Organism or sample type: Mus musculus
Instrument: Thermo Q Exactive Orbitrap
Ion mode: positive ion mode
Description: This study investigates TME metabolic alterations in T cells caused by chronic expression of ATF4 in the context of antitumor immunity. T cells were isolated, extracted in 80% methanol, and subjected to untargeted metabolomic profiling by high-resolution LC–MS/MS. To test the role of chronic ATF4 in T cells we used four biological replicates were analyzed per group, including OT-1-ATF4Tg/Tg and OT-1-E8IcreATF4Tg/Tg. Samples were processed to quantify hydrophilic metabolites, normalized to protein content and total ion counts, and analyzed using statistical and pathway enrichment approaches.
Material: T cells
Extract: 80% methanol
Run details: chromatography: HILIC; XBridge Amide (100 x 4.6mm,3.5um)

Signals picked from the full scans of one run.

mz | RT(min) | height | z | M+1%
212.1641 | 20.92 | 3.3e4 | - | -
246.1696 | 20.92 | 2.3e4 | - | -
254.1595 | 20.92 | 2.3e4 | - | -
146.0763 | 20.92 | 1.8e4 | - | -
234.1331 | 20.92 | 1.8e4 | - | -
188.1279 | 20.95 | 7.7e4 | - | -
135.1013 | 20.95 | 6.1e4 | - | -
176.1280 | 20.95 | 3.1e4 | - | -
198.7104 | 20.95 | 2.2e4 | - | -
160.0966 | 21.01 | 7.8e4 | - | -
133.0989 | 21.01 | 4.0e4 | - | -
200.1279 | 21.04 | 4.0e4 | - | -
140.0898 | 21.07 | 2.7e4 | - | -
135.0803 | 21.07 | 2.4e4 | - | -
174.1123 | 21.10 | 8.1e4 | - | -
242.1746 | 21.10 | 3.8e4 | - | -
198.2088 | 21.12 | 4.6e4 | - | -
79.0212 | 21.12 | 2.3e4 | - | -
198.1235 | 21.15 | 1.9e4 | - | -
214.1182 | 21.15 | 1.8e4 | - | -
203.1176 | 21.15 | 1.7e4 | - | -
213.1017 | 21.18 | 2.1e4 | - | -
152.0897 | 21.18 | 1.9e4 | - | -
231.1236 | 21.18 | 1.9e4 | - | -
118.0826 | 21.21 | 3.9e4 | - | -
240.1437 | 21.33 | 3.2e4 | - | -
246.1331 | 21.42 | 1.9e4 | - | -
176.1180 | 21.48 | 2.0e4 | - | -
133.0990 | 21.54 | 3.4e4 | - | -
118.0819 | 21.57 | 3.0e4 | - | -
132.1202 | 21.60 | 2.4e4 | - | -
164.0817 | 21.69 | 1.7e4 | - | -
146.1593 | 21.72 | 9.3e4 | - | -
230.1746 | 21.72 | 2.5e4 | - | -
161.0707 | 21.72 | 2.3e4 | - | -
168.1016 | 21.72 | 2.2e4 | - | -
146.1727 | 21.75 | 6.9e4 | - | -
202.1436 | 21.75 | 3.8e4 | - | -
216.1591 | 21.78 | 2.2e4 | - | -
286.2370 | 21.78 | 2.0e4 | - | -
